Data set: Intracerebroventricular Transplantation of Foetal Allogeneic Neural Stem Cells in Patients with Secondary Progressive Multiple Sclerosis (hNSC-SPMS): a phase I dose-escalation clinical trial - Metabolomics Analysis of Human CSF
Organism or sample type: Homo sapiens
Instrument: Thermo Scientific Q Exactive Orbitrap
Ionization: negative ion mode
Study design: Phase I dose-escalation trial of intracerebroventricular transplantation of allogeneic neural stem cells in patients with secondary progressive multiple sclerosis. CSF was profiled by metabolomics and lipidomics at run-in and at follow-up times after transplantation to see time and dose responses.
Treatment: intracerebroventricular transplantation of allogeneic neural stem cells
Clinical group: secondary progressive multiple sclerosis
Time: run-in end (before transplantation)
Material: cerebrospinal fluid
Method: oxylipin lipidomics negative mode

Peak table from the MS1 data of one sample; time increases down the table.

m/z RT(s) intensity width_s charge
176.0459 68 2.3e4 8 -
273.1358 68 2.1e4 16 -
172.9905 69 6.4e4 7 -
187.0137 69 3.2e4 11 -
263.1039 69 8.1e4 7 -
179.0929 69 3.5e4 66 -
171.9460 69 2.1e4 9 -
186.8649 69 2.3e4 19 -
274.1313 69 2.3e4 9 -
244.9975 70 6.3e4 4 -
112.0503 70 3.8e4 63 -
140.0580 70 2.7e4 66 -
154.9463 70 2.4e4 2 -
256.1205 70 2.4e4 11 -
244.1203 70 3.0e4 25 -
218.1043 70 2.8e4 8 -
258.9160 70 2.8e4 29 -
121.0588 70 2.2e4 4 -
143.0341 70 2.1e4 7 -
202.0981 71 6.3e4 66 -
118.0497 71 4.8e4 67 -
328.9040 71 3.4e4 68 -
209.0928 71 3.1e4 62 -
227.0933 71 2.6e4 23 -
212.0019 71 2.5e4 4 -
152.9036 71 2.2e4 10 -
195.0881 71 2.2e4 4 -
136.8934 71 5.3e4 6 -
204.1138 71 4.8e4 67 -
125.8986 71 2.7e4 9 -
251.1150 71 2.4e4 9 -
173.0713 71 2.1e4 6 -
152.0819 72 3.8e4 66 -
149.0710 72 1.4e5 72 -
226.0067 72 3.9e4 7 -
205.0978 72 2.6e4 45 -
170.0927 73 4.2e4 62 -
241.1193 73 3.6e4 58 -
223.1085 73 2.7e4 36 -
177.1026 73 2.3e4 23 -
237.1356 73 2.0e4 6 -
225.0073 73 2.7e5 8 -
183.1132 73 5.0e4 68 -
227.0038 73 3.0e4 5 -
197.0425 73 5.1e4 11 -
297.9009 73 3.2e4 26 -
431.1235 74 2.3e4 16 -
136.8934 74 4.8e4 4 -
241.0693 74 2.6e4 8 -
190.0979 75 8.6e4 65 -
447.0642 75 2.5e4 7 -
201.1128 75 2.3e4 20 -
181.0975 75 7.4e4 73 -
365.8882 76 3.2e4 27 -
310.9312 76 2.7e4 38 -
213.1129 76 2.0e4 4 -
172.0971 76 2.0e4 3 -
261.9142 76 4.6e4 74 -
286.9697 76 2.4e4 22 -
207.1134 77 3.1e4 67 -
209.1291 77 2.8e4 47 -
207.8363 77 2.4e4 11 -
134.9868 77 2.1e4 5 -
151.0867 78 5.5e4 72 -
292.9869 78 2.4e4 10 -
170.0814 78 2.4e4 21 -
187.9411 78 2.3e4 19 -
394.8908 78 2.1e4 13 -
176.9978 79 2.4e4 19 -
584.1386 79 2.3e4 16 -
229.1442 79 2.1e4 6 -
297.2438 79 2.0e4 14 -
303.9888 79 4.0e4 38 -
186.1129 79 1.1e5 6 -
209.0789 79 2.4e4 6 -
193.0976 80 4.4e4 66 -
125.8913 81 2.4e4 12 -
236.1403 81 4.5e4 65 -
281.9501 81 2.8e4 14 -
152.9036 81 2.5e4 19 -
275.1514 81 2.4e4 63 -
125.8987 81 2.1e4 8 -
341.9082 81 2.1e4 3 -
152.9775 81 5.9e4 70 -
198.9358 81 2.8e4 55 -
156.9984 81 2.1e4 32 -
146.9376 82 1.7e5 67 -
187.0969 82 1.1e5 12 -
137.0233 82 2.3e4 13 -
102.9474 82 5.9e4 57 -
154.0976 82 4.0e4 66 -
323.8846 82 2.4e4 9 -
108.0442 83 7.0e4 69 -
124.0392 83 6.8e4 64 -
139.0866 83 2.6e4 64 -
180.1135 83 2.3e4 10 -
231.0887 83 2.2e4 5 -
190.9278 83 1.4e5 63 -
329.9014 83 4.4e4 72 -
231.9313 83 3.4e4 130 -
225.1241 83 3.1e4 67 -
128.0705 83 3.0e4 74 -
596.0103 83 2.5e4 13 -
309.8566 83 2.3e4 8 -
241.1092 83 2.1e4 7 -
178.9770 83 1.6e5 67 -
587.9784 83 2.7e4 13 -
231.9674 83 2.5e4 16 -
213.1241 83 2.4e4 12 -
235.9259 84 1.3e5 68 -
146.0813 84 3.5e4 57 -
193.9261 84 1.2e5 81 -
136.8934 84 4.9e4 4 -
249.9782 84 3.1e4 25 -
143.0452 85 9.3e4 74 -
179.9355 85 7.6e4 56 -
188.9485 85 4.2e4 69 -
150.9819 85 4.0e4 48 -
233.9465 85 3.6e4 60 -
135.0665 85 2.0e4 4 -
206.9722 85 4.1e4 50 -
248.1405 85 3.2e4 66 -
118.9650 85 2.6e4 60 -
154.9952 85 2.0e4 15 -
169.0974 85 6.5e4 77 -
157.0973 85 3.4e4 47 -
320.8864 85 2.2e4 3 -
112.9979 86 2.8e4 121 -
125.8988 86 2.1e4 9 -
167.0817 86 9.3e4 71 -
260.9163 86 2.5e4 34 -
391.0731 86 2.3e4 11 -
146.0237 87 3.8e4 11 -
164.9562 88 5.5e4 75 -
132.0655 88 2.8e4 46 -
202.1079 88 2.5e4 68 -
291.8845 89 3.3e4 21 -
210.1244 89 2.9e4 63 -
447.9175 89 2.4e4 5 -
214.0245 89 2.3e4 5 -
150.9878 89 2.1e4 7 -
311.9428 89 1.6e5 7 -
355.9689 89 4.2e4 7 -
184.0972 89 2.8e4 64 -
301.9139 89 4.9e4 8 -
255.9527 89 4.7e4 7 -
347.9196 89 2.8e4 6 -
172.0971 89 2.6e4 24 -
469.9413 89 2.3e4 4 -
114.0741 89 2.1e4 33 -
303.9112 89 2.1e4 3 -
213.0252 90 2.4e5 6 -
312.9508 90 1.8e5 6 1
155.0816 90 1.3e5 70 -
300.9995 90 6.6e4 6 -
479.9701 90 5.8e4 5 -
302.9956 90 5.5e4 7 -
403.9721 90 4.4e4 7 -
283.9478 90 3.6e4 7 -
284.9555 90 3.5e4 7 -
234.1246 90 3.5e4 63 -
328.9949 90 3.3e4 7 -
180.9232 90 2.4e4 29 -
252.1354 90 2.3e4 34 -
266.9452 90 2.1e4 2 -
500.0902 90 2.0e4 9 -
411.9588 90 1.6e5 6 1
167.0193 90 1.4e5 7 -
315.9487 90 8.7e4 6 -
357.9484 90 7.7e4 7 -
157.0610 90 3.9e4 65 -
302.9218 90 2.6e4 6 -
246.1249 90 2.3e4 17 -
194.9237 91 3.5e4 77 -
293.8821 91 2.1e4 5 -
329.9534 91 1.3e5 7 -
150.0550 91 2.9e4 88 -
275.0007 91 2.4e4 5 -
132.9223 92 6.9e4 82 -
129.0658 92 3.7e4 56 -
132.0443 92 2.6e4 67 -
153.1023 92 7.4e4 69 -
222.1245 92 4.3e4 67 -
255.1350 92 2.8e4 62 -
645.1308 92 2.4e4 6 -
170.0814 92 2.3e4 19 -
127.0865 93 2.0e5 65 -
136.8934 93 4.2e4 8 -
175.0869 93 2.3e4 48 -
141.0659 93 8.6e4 73 -
137.0233 93 2.5e4 5 -
144.9583 94 4.7e4 64 -
231.9674 94 2.6e4 36 -
138.0550 95 1.2e5 67 -
168.1134 95 5.0e4 63 -
136.0393 95 2.9e4 74 -
573.1093 95 2.1e4 11 -
147.0554 95 7.5e4 68 -
143.0815 95 3.2e4 55 -
585.9815 96 2.1e4 15 -
131.0702 96 1.3e5 32 -
122.0599 96 2.4e4 40 -
165.0660 97 9.1e4 67 -
196.1086 97 6.5e4 65 -
183.0768 97 6.3e4 69 -
287.9415 98 2.4e4 34 -
208.0724 98 2.2e4 4 -
123.0552 98 2.2e5 73 -
136.8933 98 3.7e4 4 -
161.0711 98 3.6e4 68 -
164.0821 98 1.7e5 69 -
134.0712 98 4.1e4 67 -
185.0925 98 3.2e4 58 -
223.1197 98 2.7e4 58 -
177.1025 98 2.3e4 4 -
122.0236 99 2.3e4 37 -
258.1359 99 2.1e4 3 -
365.8881 99 2.0e4 10 -
208.1087 99 7.7e4 65 -
112.0391 99 6.3e4 96 -
195.0770 99 3.4e4 64 -
122.0712 99 2.6e4 61 -
196.8941 100 3.7e4 78 -
220.1089 100 6.6e4 66 -
169.0610 100 4.9e4 65 -
231.1248 100 3.2e4 68 -
225.8970 100 2.3e4 27 -
160.8411 100 2.0e4 8 -
187.0064 100 2.0e5 12 -
239.9029 100 5.7e4 34 -
131.0604 100 4.6e4 68 -
183.9122 100 3.6e4 28 -
191.0820 100 3.5e4 63 -
116.0341 100 2.3e4 23 -
200.0824 100 2.1e4 12 -
114.0741 100 2.0e4 15 -
199.1082 100 2.0e4 33 -
108.0554 101 2.4e4 30 -
181.0612 101 2.4e4 19 -
205.0725 101 3.3e4 32 -
236.1040 102 3.9e4 63 -
145.9297 102 3.9e4 66 -
193.1089 102 3.8e4 64 -
163.0505 102 2.5e4 31 -
596.0102 102 2.4e4 19 -
238.1196 102 2.3e4 39 -
267.0723 102 2.0e4 7 -
206.0930 102 9.2e4 64 -
179.0819 102 6.6e4 67 -
247.1200 102 4.5e4 65 -
181.8968 102 3.9e4 68 -
179.0707 102 2.1e4 8 -
190.0616 102 2.9e4 34 -
257.9136 102 2.7e4 53 -
237.0991 102 2.5e4 27 -
186.0666 102 2.1e4 6 -
151.0391 103 3.9e4 11 -
307.8560 103 3.0e4 43 -
136.0157 103 2.9e4 7 -
207.9307 103 1.4e5 61 -
177.0662 103 3.6e4 64 -
155.8923 103 2.4e4 22 -
137.0457 104 2.8e4 24 -
195.0882 104 2.7e4 17 -
208.0724 104 2.4e4 4 -
169.0508 104 2.0e4 6 -
154.0500 104 3.3e4 74 -
232.1090 104 3.1e4 61 -
135.0189 104 2.3e4 15 -
176.0822 104 1.0e5 68 -
161.8931 104 4.9e4 147 -
222.0882 104 4.3e4 63 -
211.1084 104 2.8e4 54 -
251.1150 104 2.6e4 24 -
104.0421 105 2.5e4 28 -
221.1041 105 5.8e4 65 -
209.1040 105 3.1e4 60 -
281.9500 105 2.4e4 35 -
188.0823 106 6.8e4 67 -
198.0879 106 3.8e4 64 -
224.1038 106 3.7e4 61 -
155.9018 106 2.9e4 46 -
172.0508 106 2.8e4 28 -
242.1045 106 2.4e4 25 -
115.0289 106 2.2e4 9 -
123.9452 106 3.0e4 53 -
309.8565 106 2.8e4 24 -
274.1313 106 2.5e4 27 -
260.1154 106 2.4e4 25 -
149.9359 107 1.3e5 137 -
164.9303 107 4.1e4 39 -
136.8933 107 3.7e4 5 -
310.8544 107 3.4e4 28 -
149.0346 107 2.8e4 31 -
327.9742 107 2.1e4 25 -
235.9443 108 1.1e5 69 -
253.9551 108 6.9e4 65 -
235.1199 108 5.3e4 64 -
218.0932 108 3.9e4 64 -
129.0447 108 2.8e4 34 -
212.1037 108 2.8e4 53 -
197.9018 108 2.2e4 16 -
137.8912 108 2.1e4 22 -
146.0714 108 8.0e4 67 -
216.0887 108 3.9e4 27 -
245.1040 108 3.7e4 66 -
127.0137 108 3.3e4 108 -
138.0297 108 3.2e4 36 -
158.0350 108 2.6e4 26 -
151.0696 108 2.5e4 28 -
256.1204 108 2.4e4 28 -
217.0725 108 2.2e4 19 -
179.1012 108 4.8e4 65 -
202.0728 108 3.7e4 28 -
231.0881 108 2.9e4 33 -
159.0667 109 1.2e5 32 -
190.9492 109 2.8e4 67 -
246.0997 109 2.2e4 9 -
203.0933 109 9.0e4 66 -
218.1043 109 2.7e4 28 -
176.0458 109 2.7e4 24 -
214.0732 109 2.7e4 15 -
131.0354 109 1.3e5 29 -
199.0619 109 2.4e4 19 -
196.9713 109 2.1e4 24 -
146.9602 110 1.8e5 75 -
259.1197 110 3.3e4 79 -
191.0567 110 3.0e4 26 -
135.0665 110 2.8e4 32 -
207.1246 110 2.3e4 11 -
165.0772 110 3.9e4 39 -
190.0728 110 3.1e4 32 -
232.1201 110 3.0e4 61 -
147.0666 111 1.0e5 66 -
144.0556 111 8.5e4 31 -
147.9202 111 8.5e4 98 -
191.9466 111 4.9e4 132 -
183.0665 111 3.4e4 23 -
204.0886 111 2.7e4 25 -
206.0818 111 2.3e4 2 -
169.0500 111 2.1e4 44 -
196.0722 111 2.1e4 18 -
184.0619 111 2.1e4 15 -
120.0555 111 3.2e5 69 -
130.0399 111 3.1e5 71 1
161.0824 111 4.0e4 34 -
228.0888 111 3.0e4 24 -
213.0253 111 2.3e4 19 -
219.1248 111 3.7e4 62 -
198.0779 111 3.3e4 28 -
200.0934 111 2.7e4 26 -
227.0035 111 2.3e4 2 -
200.9486 111 2.2e4 28 -
225.0073 112 2.4e5 4 -
217.1091 112 9.5e4 66 -
215.0928 112 6.5e4 87 -
240.0640 112 5.3e4 62 -
186.0778 112 5.2e4 27 -
230.1044 112 3.4e4 65 -
244.1202 112 3.3e4 37 -
213.0771 112 3.0e4 49 -
258.1360 112 2.1e4 14 -
205.1090 112 9.0e4 64 -
210.0780 112 2.5e4 15 -
209.1290 112 2.2e4 24 -
147.9566 113 4.7e4 73 -
226.0066 113 3.4e4 4 -
327.9224 113 2.1e4 16 -
191.0932 113 9.5e4 66 -
229.1090 113 6.5e4 73 -
174.0773 113 2.6e4 27 -
146.9223 113 1.1e5 151 -
160.0871 113 2.1e4 12 -
255.0874 114 2.5e4 8 -
119.0602 114 5.1e4 70 -
174.8631 114 3.0e4 40 -
118.9256 115 9.8e4 60 -
176.0921 115 3.4e4 61 -
121.0588 115 2.6e4 49 -
175.8608 115 2.7e4 34 -
174.8864 115 2.1e4 31 -
117.0590 116 2.5e4 2 -
157.0860 117 2.5e5 7 1
243.0180 117 7.9e4 4 -
152.9671 117 2.5e4 3 -
223.3753 117 2.2e4 2 -
225.0738 117 4.3e4 6 -
200.1286 117 4.3e4 6 -
116.7954 117 2.4e4 2 -
323.8845 117 2.9e4 95 -
359.1250 117 2.4e4 2 -
114.0741 117 2.3e4 24 -
228.9420 117 2.1e4 15 -
240.0640 118 4.1e4 6 -
114.9328 119 1.0e5 137 -
131.0352 119 5.9e4 4 -
696.7723 119 3.8e4 4 2
136.8934 120 4.3e4 33 -
155.1068 122 3.4e4 20 -
360.2394 123 2.4e4 4 -
